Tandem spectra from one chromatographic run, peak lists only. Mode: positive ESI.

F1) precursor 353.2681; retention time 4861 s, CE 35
strong (>30%): 244.2371 262.2211 336.2476
medium (5-30%): 174.1459 261.2369 280.2277 313.2339 326.2911 331.0139
weak (<5%): 158.9926 160.1170 163.1516 202.1996 204.0258 216.1155 318.3297

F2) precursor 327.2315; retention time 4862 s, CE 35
strong (>30%): 309.2685
medium (5-30%): 137.0631 175.0238 177.1045 189.0683 191.0579 203.1611 205.0767 215.0630 217.1465 229.1003 231.1641 243.0854 245.1873 249.2710 250.9243 257.1651 271.0731

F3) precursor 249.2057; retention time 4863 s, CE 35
strong (>30%): 173.0079
medium (5-30%): 114.9870 116.9810 175.0140 221.0831 231.0001
weak (<5%): 189.1915

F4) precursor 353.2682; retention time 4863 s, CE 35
strong (>30%): 262.2546 336.2405
medium (5-30%): 243.2685 244.1868 280.2666 313.2122 318.2820 331.2677
weak (<5%): 123.1537 137.0560 151.0437 151.9640 159.1425 162.0546 174.1606 264.2357 326.2853 337.2474

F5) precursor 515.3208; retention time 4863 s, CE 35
strong (>30%): 343.8738 371.2433 450.2939 462.3113 480.9670 498.0953 498.7700
medium (5-30%): 261.1331 309.0598 340.3594 354.1818 425.3840 435.0139 437.8787 457.0718 470.4129 499.4444 501.1519

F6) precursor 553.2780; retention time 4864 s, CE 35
strong (>30%): 387.1865 465.2467 493.4131 507.2071 517.7228 535.3140
medium (5-30%): 235.1791 263.1562 265.1278 310.7629 351.1716 404.8701 407.3163 463.3076 478.7342 479.4690 495.3649 533.8930

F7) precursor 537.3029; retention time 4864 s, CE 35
strong (>30%): 203.0104 259.0770 375.3389 477.2142 519.3719
medium (5-30%): 185.0247 295.0837 337.1782 351.2617 391.2909 421.3832 429.2177 437.2167 463.2907 491.4037 493.4060 504.0845 509.2574

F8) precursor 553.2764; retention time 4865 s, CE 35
strong (>30%): 465.2878 495.2986 517.3860 534.4715 535.2820
medium (5-30%): 203.0332 247.1612 249.2919 277.2255 377.1143 379.2968 387.1163 437.4980 471.4933 479.3352 493.7054 507.3602 508.5320

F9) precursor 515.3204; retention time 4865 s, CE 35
strong (>30%): 264.9519 462.9974 498.4680 499.1774
medium (5-30%): 289.2999 296.0621 319.0370 366.7914 376.9452 402.1276 431.3264 444.3786 461.0326 467.2474 483.3420 484.5651 487.2560 500.8962

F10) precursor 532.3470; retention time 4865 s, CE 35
strong (>30%): 277.1254
medium (5-30%): 277.8246 335.3909 353.3813 355.2925 409.1282 424.3481 434.0690 437.0287 453.2739 467.2350 474.2392 499.2608 516.3774 517.2729
weak (<5%): 416.2952 460.7487 497.4706

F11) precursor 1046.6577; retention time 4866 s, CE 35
strong (>30%): 533.0068 793.2058 985.7565 1028.1288
medium (5-30%): 397.1772 593.3362 702.6418 752.2546 755.0011 766.2335 776.5943 958.4333

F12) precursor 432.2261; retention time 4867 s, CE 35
strong (>30%): 312.3006 386.0073 413.6934 415.2297 418.1567
medium (5-30%): 155.0172 183.2180 211.0619 227.0795 239.0026 253.1977 304.1219 316.0066 337.0995 361.2945 397.0929 399.9848 409.2258

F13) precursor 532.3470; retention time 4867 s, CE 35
strong (>30%): 277.1223
medium (5-30%): 173.1600 215.0426 241.2229 260.9822 277.8211 293.1211 317.1208 335.3179 336.7275 453.3007 454.0103 472.3917 497.2497 498.8906 499.5740 516.4113 517.4487

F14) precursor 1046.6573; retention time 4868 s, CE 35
strong (>30%): 476.2747 573.5255 584.3468 666.0554 704.1921 884.4186 1028.4681

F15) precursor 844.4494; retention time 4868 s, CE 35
strong (>30%): 812.3358
medium (5-30%): 650.4097

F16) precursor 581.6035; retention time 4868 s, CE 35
strong (>30%): 223.1206 287.1442 353.2943 373.2559 451.2648 489.4476 493.1161 507.3343 521.3087 523.2242 563.3469
medium (5-30%): 294.9579 396.9955 435.2279 461.4786 534.4070 543.4576 545.3881

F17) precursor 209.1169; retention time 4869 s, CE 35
strong (>30%): 167.9908 194.0715
medium (5-30%): 177.0223 181.0268

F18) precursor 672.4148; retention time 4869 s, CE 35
strong (>30%): 331.0623 492.7593 574.6106 654.1205
medium (5-30%): 227.0536 323.2718 423.3909 441.2419 472.3310 473.5143 516.2202 540.2719 554.2829 588.7313 595.5505 618.6766 637.2661 654.7214

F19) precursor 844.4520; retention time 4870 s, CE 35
strong (>30%): 812.3276
medium (5-30%): 650.2863
weak (<5%): 682.1611

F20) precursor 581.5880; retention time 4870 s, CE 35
strong (>30%): 521.5155 563.4576
medium (5-30%): 237.2190 287.1300 331.3544 337.1693 343.2991 351.2509 364.9689 373.4593 451.1760 456.3239 467.4243 489.3761 507.4671 522.8183 534.9933 545.3251

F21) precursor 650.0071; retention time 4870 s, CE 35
strong (>30%): 271.0465 475.1667 562.4318 631.3083 632.3188
medium (5-30%): 213.1962 244.2325 272.0666 399.2766 487.3663 491.3579 509.4419 556.2786 589.3309 593.4402 603.5599 614.4411 615.7353

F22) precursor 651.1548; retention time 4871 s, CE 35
strong (>30%): 271.1154 519.0637
medium (5-30%): 565.0800
weak (<5%): 433.3157 475.1757

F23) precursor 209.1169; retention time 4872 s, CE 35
strong (>30%): 168.0107 194.0831
medium (5-30%): 177.0670 181.0383

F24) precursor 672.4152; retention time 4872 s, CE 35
strong (>30%): 331.0963
medium (5-30%): 249.1654 321.1786 366.0656 414.9019 454.4025 458.6631 493.1569 554.2787 587.2933 618.9013 628.9385 633.5113 636.2680 637.2729 653.9625 654.6987 656.3729

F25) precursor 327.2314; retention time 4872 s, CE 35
strong (>30%): 272.2211 310.1747
medium (5-30%): 177.9929 189.0403 190.0423 191.0824 192.0412 203.1111 204.1245 215.2214 216.1297 218.1800 230.1370 244.1350 258.1898 271.0868 286.2133 309.1331

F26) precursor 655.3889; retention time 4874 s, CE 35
strong (>30%): 295.2864 323.1232 345.7467 393.1861 395.3851 411.2839 448.9467 497.4687 565.0477 588.6720 595.5433 611.4377 636.6086 637.5424
medium (5-30%): 281.1674 377.3294 539.3793 568.4429

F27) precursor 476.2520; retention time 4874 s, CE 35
strong (>30%): 271.0405 272.1295 458.4421
medium (5-30%): 221.2024 277.0576 310.0804 313.2975 351.0049 368.2409 368.9662 376.1131 386.0398 413.4109 429.1583 433.3260 444.1705 448.0775 459.2274

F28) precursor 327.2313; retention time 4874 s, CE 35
strong (>30%): 190.0955 204.1878 272.1370 310.2261
medium (5-30%): 189.1920 191.1230 192.2207 203.1642 216.1740 218.0924 230.1394 232.2236 243.1712 244.0924 258.2130 271.1744 286.1556 309.3502

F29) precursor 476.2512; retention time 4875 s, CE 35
strong (>30%): 271.0462 272.1211 350.9371 369.0491 458.1401 458.7650
medium (5-30%): 277.0314 297.2477 314.2806 372.2039 412.6538 440.5314 459.4168
weak (<5%): 207.0891 224.8325 356.8554 420.0039 423.0712

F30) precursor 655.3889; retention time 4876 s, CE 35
strong (>30%): 280.9748 323.2134 336.2707 508.0885 562.2246 589.1689 636.7527 637.4548
medium (5-30%): 268.0098 269.0806 293.1582 325.3133 518.4011 525.1768 537.2518 545.2856 551.1605 554.2077

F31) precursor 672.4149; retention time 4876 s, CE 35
strong (>30%): 492.9628 543.4496 587.1721 655.1723
medium (5-30%): 243.1948 281.2187 308.0668 331.7755 353.2570 355.2685 465.3510 485.0237 569.2208 581.4623 613.2454 629.6607 635.1637 641.2619

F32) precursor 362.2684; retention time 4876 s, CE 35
strong (>30%): 344.2430
medium (5-30%): 111.0233 139.9134 167.9709 188.2141 215.9833 234.0213 243.2423 248.0111 284.1038 301.0752 302.3032 305.1549 314.3654 316.1225 326.6524 335.3326 345.3773

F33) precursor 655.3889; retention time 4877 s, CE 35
strong (>30%): 515.3904 638.3749
medium (5-30%): 335.3760 429.3179 613.4168
weak (<5%): 304.2034 380.2881 639.1813

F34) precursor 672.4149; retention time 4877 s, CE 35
strong (>30%): 293.2681 331.0265 332.1838 485.5564 587.1221 612.8704 654.8511 655.7244
medium (5-30%): 255.3115 287.9156 312.9047 429.0533 443.3143 471.4585 473.4741 541.3333 583.0624 653.3102

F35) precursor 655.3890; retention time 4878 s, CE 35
strong (>30%): 515.4418 638.4072
medium (5-30%): 304.3580 335.3527 429.3802 612.7999 613.4535
weak (<5%): 512.5266 568.5148 593.3489 596.5352

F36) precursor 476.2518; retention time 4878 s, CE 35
strong (>30%): 271.0969 273.1718 370.0208 459.4051
medium (5-30%): 272.3402 275.1726 277.1078 305.3770 314.3836 350.8883 351.9334 369.1022 405.1761 415.1300 419.3724 431.3311 460.3529 468.2857

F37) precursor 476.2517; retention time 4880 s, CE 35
strong (>30%): 273.1733 352.0064 369.9272 459.3093 460.0833
medium (5-30%): 269.0236 271.0759 272.0581 277.2693 295.2188 351.2214 361.1247 369.0606 403.3784 417.3887 419.2338 430.9646 441.5217

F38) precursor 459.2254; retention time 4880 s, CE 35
strong (>30%): 328.9651 440.6810 441.4016
medium (5-30%): 255.1273 266.1960 271.0858 285.1029 295.2672 313.3287 369.3648 371.1142 377.6626 397.7132 401.0904 403.1564 409.2586 413.2810 417.0180

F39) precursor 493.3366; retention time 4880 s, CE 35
strong (>30%): 379.3020 449.3731 475.2106
medium (5-30%): 148.9520 234.9149 307.2452 329.2212 335.1964 345.1735 347.2333 363.2319 421.2167 433.1424 435.2964 439.0648 447.2663 465.5007 484.9931

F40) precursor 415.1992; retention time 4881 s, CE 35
strong (>30%): 397.2915
medium (5-30%): 207.1569 235.0709 237.1488 255.1490 267.1845 283.1396 309.2914 322.8730 327.2251 355.3933 383.2583 387.1075 396.1619 398.2304 406.1978
weak (<5%): 229.0612 347.7755

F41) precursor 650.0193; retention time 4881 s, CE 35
strong (>30%): 271.1681 287.1134 571.1591 603.5508 631.4045 632.1800
medium (5-30%): 327.0698 347.3096 363.1546 460.9838 463.2997 485.4507 487.4240 541.0566 549.1815 587.4096 589.4518 593.1876

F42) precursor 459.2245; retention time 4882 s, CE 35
strong (>30%): 238.9491 293.2961 297.1809 319.1572 329.1169 374.2735 385.4254 403.0847 409.4395 413.3325 440.5226 441.3678
medium (5-30%): 213.0122 252.9182 269.2932 271.0586 347.2889 367.2463

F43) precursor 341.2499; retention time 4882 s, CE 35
strong (>30%): 323.2355
weak (<5%): 121.0293 149.1743

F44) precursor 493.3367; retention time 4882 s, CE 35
strong (>30%): 367.0448 405.0490 431.4315 433.2083 447.3443 474.6833 475.3722
medium (5-30%): 161.8470 287.3223 305.2725 333.1380 353.0492 363.1721 419.3823 449.4119 452.0233 457.2762 463.2008

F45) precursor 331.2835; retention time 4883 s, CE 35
strong (>30%): 313.2264
medium (5-30%): 252.9270 255.1017
weak (<5%): 285.3444 295.1289

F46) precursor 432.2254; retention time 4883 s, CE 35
strong (>30%): 271.1591
medium (5-30%): 333.3709 345.1343 359.7805 387.1680 415.1685
weak (<5%): 396.9700

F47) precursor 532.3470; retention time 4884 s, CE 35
strong (>30%): 335.3245 353.2214 497.3130 514.1287
medium (5-30%): 177.2040 197.0629 262.9705 311.1471 347.3102 419.9645 431.0275 457.8558 478.6791 487.3511 489.2368 496.4211 515.4656 523.1790

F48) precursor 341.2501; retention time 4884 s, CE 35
strong (>30%): 323.2350
medium (5-30%): 247.2990
weak (<5%): 135.1084 149.0843 305.3152

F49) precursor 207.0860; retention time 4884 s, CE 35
strong (>30%): 128.9507 133.0276 151.0233 189.0389
medium (5-30%): 68.9668 82.9906 88.9648 111.0011 144.9538 146.9149 174.9453 176.0960 177.1226 179.0771
weak (<5%): 161.0278 164.9801 170.9429 191.9992

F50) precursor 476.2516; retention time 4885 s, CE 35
strong (>30%): 337.2574 370.9600 460.2015 460.8684
medium (5-30%): 278.9821 350.9643 353.1056 353.8580 369.3350 415.4601 416.9443 442.2110 459.3405 461.8216
weak (<5%): 236.1055 272.2564 325.0008 401.1424

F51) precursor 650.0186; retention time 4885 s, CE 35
strong (>30%): 271.2501 517.2847 588.5686 613.6364 631.4744 632.6925
medium (5-30%): 265.1613 309.3579 406.4593 407.2414 412.6837 424.8372 475.3196 497.3723 519.2454 562.6380 591.5052 593.2890

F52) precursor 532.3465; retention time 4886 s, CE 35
strong (>30%): 347.1555 353.1854 497.1908 514.3519 514.9564
medium (5-30%): 168.9825 196.9413 213.1207 228.1619 302.1958 327.1014 375.3115 380.3941 398.0958 429.7318 487.4231 495.9957 509.1799

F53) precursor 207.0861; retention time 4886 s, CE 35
strong (>30%): 128.8776 133.0684 151.0292 189.0229
medium (5-30%): 68.9160 88.9560 98.9137 110.9299 145.0315 146.9561 176.1708 177.0431 179.1313 192.1152
weak (<5%): 82.9884 119.0503 161.0336 165.0431

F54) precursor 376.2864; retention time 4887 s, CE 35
strong (>30%): 306.2903 313.1744 319.1049 340.7379 358.2204 359.1576
medium (5-30%): 121.9238 154.9472 249.1320 278.2135 294.8558 298.9344 309.0428 315.6929 320.0177 327.0411 352.7037 353.6628

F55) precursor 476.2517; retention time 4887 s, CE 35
strong (>30%): 460.4982
medium (5-30%): 337.2671 351.1525 353.1915 369.2000 370.3139 371.0718 389.9081 404.3700
weak (<5%): 277.0066 279.1577 450.6974 459.7417

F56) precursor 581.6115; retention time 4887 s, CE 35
strong (>30%): 287.0271 545.4199 563.2691
medium (5-30%): 271.0549 279.2723 281.1884 309.1506 331.3512 373.0510 377.3679 395.4197 409.3059 413.3461 489.3831 523.2912 537.1960 549.5558 564.2549

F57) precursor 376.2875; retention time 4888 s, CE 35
strong (>30%): 358.0979
medium (5-30%): 123.0456 165.0968 190.9350 208.2060 224.0807 231.2098 236.0738 264.2498 276.9850 319.3289 320.1424 325.2673 340.4236 341.2522 358.9642 359.6985 367.1043

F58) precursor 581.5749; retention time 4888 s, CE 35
strong (>30%): 322.7823 463.4132 521.3487 523.4024 563.4042
medium (5-30%): 287.1204 351.1151 395.2241 413.6602 447.4260 449.2844 471.3796 479.3500 495.1245 537.5774 545.4413 547.3978 564.6084

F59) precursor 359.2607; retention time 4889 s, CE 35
strong (>30%): 341.2772
medium (5-30%): 251.1774 315.2593 331.1559 342.0781
weak (<5%): 166.1547 329.4047

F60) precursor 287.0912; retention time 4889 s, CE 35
strong (>30%): 203.0262
weak (<5%): 269.2341

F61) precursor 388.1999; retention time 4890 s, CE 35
strong (>30%): 352.1836 370.2715 371.3446
medium (5-30%): 123.0275 126.9251 135.0117 181.1324 183.0972 191.1928 213.1544 222.1120 228.0146 283.1967 298.2873 299.2739 339.0728 353.2287 356.9194

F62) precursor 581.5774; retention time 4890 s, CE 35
strong (>30%): 287.0395 545.2228 563.1646
medium (5-30%): 268.7468 322.9829 335.3303 421.1140 449.1843 460.7183 463.3099 489.6972 493.5090 501.4995 504.4273 507.2175 521.5599 535.4767 540.2306

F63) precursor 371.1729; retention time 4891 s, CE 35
strong (>30%): 353.2216
medium (5-30%): 159.0512 177.1020 178.0808 188.1127 239.1460 324.8511 325.7342 336.2987 339.2455 352.2386 354.1885 355.0969
weak (<5%): 125.1525 235.1793 255.1459 302.9428 327.2052

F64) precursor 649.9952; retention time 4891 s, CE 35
strong (>30%): 271.1173 631.3798
medium (5-30%): 274.1542 426.9672 429.3872 449.4763 461.1629 473.3770 475.0574 545.4879 551.5441 593.3714 605.4174 613.4651 614.2079 615.4094 616.3317 632.3567

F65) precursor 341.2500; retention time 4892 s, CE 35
strong (>30%): 325.2333
medium (5-30%): 307.1701

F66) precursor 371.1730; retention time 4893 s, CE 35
strong (>30%): 353.3726 355.0403
medium (5-30%): 122.8798 161.1383 177.0183 188.1288 223.1068 227.2052 237.2294 259.0706 278.8170 309.0038 311.1884 325.3394 327.2815 335.1818 335.9137 339.3683

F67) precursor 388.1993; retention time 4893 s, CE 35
strong (>30%): 324.9643 328.2029 342.2942 370.2404 371.1634
medium (5-30%): 134.9710 209.2035 255.1930 256.1133 268.2761 277.9827 304.2473 307.3417 330.8277 334.6518 339.3354 344.1880 353.1738

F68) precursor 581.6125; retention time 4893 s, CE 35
strong (>30%): 465.2780 521.0793 563.3477
medium (5-30%): 175.0562 287.0691 327.2043 339.0571 350.8091 391.1102 394.9733 400.0751 469.4504 521.9934 522.9486 535.2826 545.2230 549.2607 564.3665

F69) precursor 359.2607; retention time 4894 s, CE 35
strong (>30%): 341.3025
medium (5-30%): 191.1126 242.9388 251.2195 265.3032 315.3655 340.1947
weak (<5%): 151.1721 188.0253 208.9747 228.0985 312.8275 314.6920

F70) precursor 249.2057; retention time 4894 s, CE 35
strong (>30%): 114.8923 172.9211
medium (5-30%): 100.8972 116.9232 175.1446 231.0659
weak (<5%): 217.0594

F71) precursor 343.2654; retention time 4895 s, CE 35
strong (>30%): 325.1988
medium (5-30%): 307.1720

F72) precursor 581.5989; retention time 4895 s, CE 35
strong (>30%): 563.4050
medium (5-30%): 297.7779 327.3576 351.2847 383.3580 427.5057 435.4437 449.2928 452.6686 461.2045 497.1006 509.3138 521.3371 524.3638 535.5031 545.1611 564.4451 571.8231

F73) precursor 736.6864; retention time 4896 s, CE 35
strong (>30%): 271.0435 400.2020 458.3682 519.2065 574.4404 584.3126 586.3248 595.5831 649.6220 718.2134 719.1296
medium (5-30%): 421.6826 433.2982 570.1161 573.1824 632.1181 677.4378 702.5637

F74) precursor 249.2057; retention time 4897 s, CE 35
strong (>30%): 172.9286
medium (5-30%): 100.9680 114.9093 116.8906 174.9916 217.0984 231.0582

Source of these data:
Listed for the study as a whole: Petroselinum crispum, blank sample
Acquired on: LTQ-FT (Thermo Fisher Scientific)
Sample: cultivar: Paramount; organism: Petroselinum crispum; treatment: greenhouse grown; tissue: shoot
Project: LC-MS analysis of parsley
